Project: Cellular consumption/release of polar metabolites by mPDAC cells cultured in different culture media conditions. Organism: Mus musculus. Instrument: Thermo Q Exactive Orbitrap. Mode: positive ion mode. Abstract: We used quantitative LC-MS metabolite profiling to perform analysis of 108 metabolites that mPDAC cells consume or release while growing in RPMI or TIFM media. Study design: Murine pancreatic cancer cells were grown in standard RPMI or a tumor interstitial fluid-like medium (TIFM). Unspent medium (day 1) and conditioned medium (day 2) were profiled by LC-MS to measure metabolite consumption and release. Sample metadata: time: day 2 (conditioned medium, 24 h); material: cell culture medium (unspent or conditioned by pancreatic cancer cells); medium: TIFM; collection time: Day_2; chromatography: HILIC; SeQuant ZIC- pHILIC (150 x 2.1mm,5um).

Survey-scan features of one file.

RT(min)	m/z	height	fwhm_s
13.07	387.311	5.5e4	12
13.07	136.108	5.3e4	17
13.07	212.150	4.9e4	25
13.07	314.180	4.8e4	14
13.07	116.059	4.7e4	8
13.07	250.889	4.2e4	31
13.09	152.048	4.3e5	330
13.09	193.134	2.5e5	88
13.09	199.181	1.8e5	176
13.09	217.054	1.5e5	14
13.09	160.097	1.2e5	30
13.09	185.093	1.1e5	235
13.09	177.087	8.9e4	16
13.09	198.113	8.6e4	33
13.09	138.098	7.6e4	20
13.09	278.212	6.1e4	46
13.09	419.316	4.9e4	40
13.09	216.092	4.7e4	13
13.09	163.116	4.7e4	19
13.09	245.150	4.6e4	24
13.09	97.076	4.4e4	29
13.09	154.087	4.1e4	33
13.09	154.123	4.0e4	46
13.09	237.908	3.9e4	20
13.11	133.093	7.4e5	5
13.11	290.270	1.6e5	41
13.11	159.514	1.1e5	24
13.11	133.107	1.1e5	22
13.11	138.121	7.2e4	21
13.11	184.109	5.5e4	64
13.11	388.343	5.3e4	6
13.11	186.113	5.1e4	47
13.11	254.176	4.7e4	17
13.11	96.045	4.3e4	10
13.11	365.208	3.8e4	23
13.13	133.121	1.1e5	11
13.13	384.323	7.5e4	164
13.13	136.105	5.8e4	23
13.13	159.455	5.0e4	18
13.13	173.093	4.8e4	30
13.15	133.093	5.3e5	11
13.15	212.087	7.9e4	23
13.15	284.197	4.4e4	30
13.15	281.169	4.4e4	14
13.17	189.135	2.1e5	18
13.17	638.053	6.2e4	8
13.17	252.145	5.8e4	41
13.17	188.958	5.7e4	30
13.17	166.123	4.6e4	13
13.17	184.134	4.3e4	28
13.17	141.103	4.3e4	10
13.17	165.068	3.9e4	12
13.19	240.143	3.4e5	327
13.19	185.129	7.4e4	38
13.19	172.153	7.4e4	14
13.19	220.926	6.9e4	44
13.19	200.129	6.7e4	41
13.19	116.066	5.4e4	26
13.19	199.108	5.2e4	57
13.19	144.604	4.9e4	13
13.19	257.223	4.3e4	17
13.19	242.908	4.2e4	29
13.19	142.123	4.1e4	36
13.21	120.104	3.8e5	8
13.21	298.220	1.7e5	19
13.21	164.930	1.4e5	59
13.21	460.132	6.5e4	10
13.21	190.050	5.9e4	60
13.21	344.228	4.9e4	21
13.21	388.255	4.6e4	29
13.21	438.380	4.2e4	29
13.21	167.118	3.8e4	12
13.21	215.103	3.7e4	45
13.23	438.150	1.5e5	13
13.23	159.515	8.4e4	15
13.23	106.972	5.1e4	85
13.23	182.118	4.9e4	48
13.23	482.406	4.3e4	15
13.25	144.102	3.8e5	21
13.25	183.975	5.6e4	42
13.25	131.082	5.5e4	11
13.25	92.071	5.3e4	30
13.25	122.081	3.8e4	70
13.27	424.013	7.2e4	8
13.27	229.131	7.1e4	14
13.27	360.181	4.5e4	30
13.27	291.273	4.0e4	16
13.29	142.948	1.2e5	24
13.29	159.077	4.3e4	70
13.33	196.159	2.2e5	22
13.33	104.073	1.3e5	5
13.33	482.168	4.2e4	11
13.35	176.104	5.2e4	50
13.35	133.076	4.4e4	13
13.37	320.215	1.4e5	46
13.37	161.129	8.8e4	22
13.37	153.108	5.3e4	24
13.37	396.917	4.7e4	42
13.39	168.152	1.5e5	15
13.39	164.113	6.3e4	22
13.39	139.051	5.3e4	18
13.39	526.433	3.8e4	18
13.41	166.065	4.9e4	29
13.43	142.948	1.4e5	42
13.45	137.071	6.0e4	7
13.50	105.043	9.4e5	22
13.50	81.045	6.4e5	175
13.50	137.111	1.6e5	9
13.52	424.004	4.3e4	18
13.54	159.517	4.8e4	12
13.56	104.067	6.1e4	22
13.56	216.124	4.7e4	184
13.58	133.093	9.1e4	11
13.66	105.043	9.1e5	56
13.66	79.990	4.9e4	70
13.70	342.203	4.1e4	41
13.72	302.148	9.3e4	36
13.72	405.201	5.8e4	55
13.72	159.515	4.2e4	13
13.72	180.087	4.0e4	71
13.74	261.122	4.6e5	45
13.74	104.075	6.4e4	27
13.74	360.325	5.1e4	35
13.74	250.179	4.4e4	67
13.78	213.095	4.6e4	12
13.80	137.071	2.8e5	28
13.80	176.092	5.1e4	39
13.82	316.189	7.7e4	73
13.82	262.125	7.6e4	39
13.82	335.159	5.6e4	51
13.90	137.083	4.4e4	88
13.92	208.134	4.7e4	46
13.96	180.045	6.8e4	167
13.96	104.067	4.7e4	18
13.98	164.137	4.5e4	37
14.00	159.512	7.4e4	14
14.00	147.081	5.2e4	63
14.02	147.121	1.4e5	16
14.02	147.097	1.2e5	6
14.02	197.097	6.7e4	13
14.02	147.127	6.4e4	19
14.02	130.073	4.9e4	16
14.02	191.103	4.4e4	21
14.02	147.137	4.4e4	14
14.02	340.349	3.9e4	19
14.02	74.024	3.9e4	14
14.02	212.067	3.8e4	10
14.04	231.070	1.3e5	21
14.04	135.104	7.8e4	14
14.04	135.123	7.0e4	18
14.04	225.091	6.7e4	17
14.04	359.165	4.7e4	6
14.04	212.110	4.5e4	22
14.04	523.468	4.3e4	16
14.04	378.902	4.1e4	51
14.04	183.078	3.8e4	21
14.06	191.077	3.6e5	18
14.06	152.130	3.1e5	18
14.06	212.105	8.7e4	47
14.06	159.515	7.5e4	21
14.06	297.042	4.2e4	18
14.06	865.326	4.1e4	19
14.06	257.223	4.0e4	23
14.06	261.161	3.7e4	39
14.08	129.103	8.6e5	19
14.08	84.081	3.9e5	21
14.08	358.201	3.8e5	14
14.08	364.222	7.1e4	16
14.08	315.159	5.9e4	17
14.08	363.047	5.8e4	19
14.08	289.054	5.7e4	8
14.08	89.098	4.6e4	17
14.08	168.069	3.9e4	77
14.08	865.306	3.9e4	15
14.08	335.053	3.9e4	8
14.10	148.110	2.4e5	19
14.10	169.095	1.7e5	17
14.10	266.135	1.0e5	29
14.10	212.106	9.7e4	50
14.10	131.084	5.6e4	13
14.10	154.130	5.6e4	21
14.10	251.136	4.4e4	13
14.10	138.066	3.9e4	23
14.10	125.108	3.9e4	16
14.10	481.017	3.9e4	14
14.10	216.067	3.8e4	8
14.12	147.118	2.3e5	18
14.12	147.123	7.1e4	18
14.12	250.052	6.4e4	18
14.12	129.076	5.5e4	44
14.12	235.081	5.2e4	35
14.12	469.016	5.0e4	16
14.12	311.036	4.8e4	8
14.14	147.108	2.8e5	16
14.14	130.082	1.1e5	19
14.14	212.085	1.0e5	35
14.14	424.045	6.7e4	8
14.14	153.127	5.9e4	18
14.14	213.095	5.7e4	18
14.14	268.105	5.3e4	70
14.14	103.087	4.9e4	59
14.14	85.084	4.4e4	17
14.14	553.865	4.1e4	8
14.14	208.128	4.1e4	35
14.16	139.051	6.3e4	54
14.16	138.057	4.8e4	19
14.20	130.092	8.7e4	12
14.22	159.519	5.0e4	10
14.22	183.975	3.9e4	11
14.26	218.212	4.1e4	68
14.28	193.095	5.5e4	17
14.30	104.067	4.1e4	8
14.34	186.945	5.4e4	12
14.38	276.145	4.0e4	68
14.38	396.917	3.9e4	25
14.42	322.911	7.9e4	27
14.42	375.939	6.7e4	48
14.42	167.119	4.4e4	8
14.42	85.216	3.7e4	5
14.44	164.067	3.1e5	300
14.44	173.117	8.5e4	10
14.44	273.961	5.3e4	53
14.44	156.102	4.3e4	83
14.44	106.046	4.2e4	23
14.44	114.092	3.9e4	67
14.48	74.079	4.2e5	8
14.48	148.118	3.2e5	127
14.48	130.107	1.0e5	36
14.48	76.030	8.5e4	7
14.48	212.086	8.4e4	51
14.48	418.895	6.5e4	42
14.48	156.139	5.5e4	157
14.48	122.007	5.4e4	24
14.50	181.078	1.1e5	14
14.50	865.316	9.6e4	12
14.50	163.109	9.4e4	8
14.50	159.573	9.0e4	6
14.50	98.830	7.1e4	6
14.50	85.051	5.1e4	185
14.52	181.192	1.3e5	27
14.52	75.070	1.1e5	10
14.52	350.418	8.4e4	13
14.52	181.243	8.1e4	12
14.52	391.962	4.3e4	42
14.52	103.912	3.9e4	6
14.54	234.918	1.0e5	10
14.54	384.585	8.9e4	19
14.54	287.219	7.6e4	30
14.54	374.904	5.8e4	20
14.56	181.119	5.3e5	7
14.56	181.107	3.2e5	23
14.56	638.065	1.8e5	13
14.56	220.134	1.1e5	13
14.56	132.066	8.6e4	6
14.56	144.928	7.3e4	12
14.56	165.626	7.0e4	31
14.56	106.000	6.8e4	11
14.56	89.217	6.6e4	29
14.56	237.908	6.5e4	13
14.56	81.207	6.5e4	7
14.56	98.002	6.1e4	29
14.56	115.618	5.9e4	33
14.58	179.133	4.8e5	24
14.58	424.007	3.0e5	13
14.58	159.514	2.3e5	13
14.58	138.059	1.1e5	16
14.58	262.145	1.0e5	131
14.58	90.092	1.0e5	19
14.58	168.776	8.7e4	27
14.58	216.328	7.9e4	12
14.58	121.901	7.6e4	24
14.58	149.338	7.4e4	24
14.58	205.904	7.4e4	17
14.58	485.013	6.5e4	14
14.60	121.088	3.6e5	24
14.60	225.103	2.2e5	24
14.60	173.117	1.2e5	11
14.60	553.802	1.2e5	7
14.60	159.454	1.1e5	23
14.60	523.459	1.1e5	20
14.60	256.782	9.9e4	23
14.60	245.196	9.4e4	27
14.60	85.205	8.9e4	20
14.60	162.561	8.8e4	12
14.60	224.270	8.2e4	7
14.60	232.649	7.9e4	32
14.60	197.555	7.1e4	27
14.60	125.920	6.8e4	12
14.60	140.854	6.6e4	14
14.60	104.427	6.3e4	29
14.60	82.646	6.2e4	16
14.60	81.562	6.1e4	24
14.60	70.637	6.0e4	14
14.60	90.458	5.5e4	21
14.60	123.886	5.4e4	12
14.60	71.804	5.2e4	20
14.60	141.668	5.1e4	20
14.60	93.455	4.6e4	8
14.62	74.079	7.3e5	18
14.62	195.122	1.7e5	100
14.62	335.013	1.4e5	13
14.62	136.146	1.3e5	18
14.62	188.445	1.2e5	17
14.62	469.808	9.2e4	25
14.62	119.329	7.9e4	23
14.62	506.439	7.3e4	24
14.62	109.809	6.8e4	33
14.62	86.420	5.6e4	25
14.62	79.115	5.1e4	25
14.64	175.120	8.9e5	27
14.64	203.121	4.3e5	20
14.64	159.517	2.5e5	13
14.64	75.070	1.5e5	14
14.64	90.089	1.2e5	20
14.64	195.089	1.1e5	50
14.64	350.414	9.3e4	20
14.64	92.482	8.9e4	30
14.64	152.945	8.6e4	20
14.64	119.963	8.3e4	8
14.64	184.731	7.8e4	32
14.64	113.241	7.1e4	24
14.64	128.709	6.5e4	30
14.64	86.032	6.4e4	29
14.64	130.864	5.9e4	30
14.64	96.145	5.8e4	18
14.64	98.824	5.1e4	8
14.64	87.603	5.1e4	26
14.66	181.153	6.3e5	21
14.66	181.119	3.6e5	19
14.66	159.575	1.1e5	17
14.66	294.445	1.1e5	23
14.66	250.889	9.0e4	30
14.66	107.608	8.0e4	21
14.66	301.951	7.7e4	23
14.66	108.151	7.0e4	26
14.66	93.019	6.3e4	20
14.66	102.889	5.8e4	20
14.68	355.369	2.7e5	297
14.68	586.857	9.5e4	20
14.68	192.273	8.9e4	19
14.68	211.764	8.4e4	19
14.68	94.785	6.7e4	29
14.68	78.099	5.6e4	6
14.68	102.385	5.5e4	12
14.68	117.066	5.4e4	5
14.70	83.061	7.7e5	101
14.70	181.122	3.2e5	12
14.70	259.117	2.6e5	27
14.70	424.039	1.9e5	7
14.70	163.129	1.9e5	27
14.70	392.228	1.3e5	18
14.70	294.449	8.8e4	22
14.70	213.095	8.0e4	26
14.70	133.074	7.7e4	33
14.70	138.023	7.4e4	10
14.70	264.962	7.3e4	33
14.70	88.810	6.4e4	18
14.70	146.713	6.4e4	27
14.70	125.920	6.4e4	17
14.70	98.953	6.0e4	14
14.70	395.816	5.9e4	21
14.70	74.852	5.2e4	22
14.70	74.201	5.1e4	14
14.72	181.112	2.7e5	4
14.72	181.171	2.6e5	11
14.72	169.134	2.6e5	337
14.72	123.041	2.2e5	172
14.72	159.457	1.1e5	18
14.72	99.431	7.0e4	19
14.72	271.384	6.6e4	8
14.72	75.486	5.8e4	7
14.72	98.819	5.8e4	11
14.72	121.251	5.8e4	13
14.72	85.261	5.5e4	17
14.74	182.146	6.2e5	25
14.74	168.946	1.2e5	138
14.74	144.157	6.7e4	30
14.74	72.699	5.8e4	18
14.76	181.178	1.8e5	19
14.76	553.856	1.2e5	7
14.76	181.187	8.2e4	6
14.76	84.064	7.5e4	11
14.76	134.111	6.8e4	10
14.76	117.451	4.6e4	18
14.76	438.380	4.5e4	17
14.78	78.775	4.1e4	6
14.80	322.911	9.7e4	16
14.80	221.040	6.1e4	13
14.80	271.362	5.4e4	16
14.80	384.582	5.2e4	13
14.82	181.160	1.9e5	7
14.82	257.150	1.2e5	108
14.82	433.243	9.1e4	8
14.82	185.129	8.6e4	19
14.84	220.134	1.2e5	31
14.84	181.078	8.8e4	13
14.84	149.024	6.8e4	29
14.84	158.611	4.9e4	10
14.84	98.829	4.9e4	13
14.86	341.033	7.6e4	6
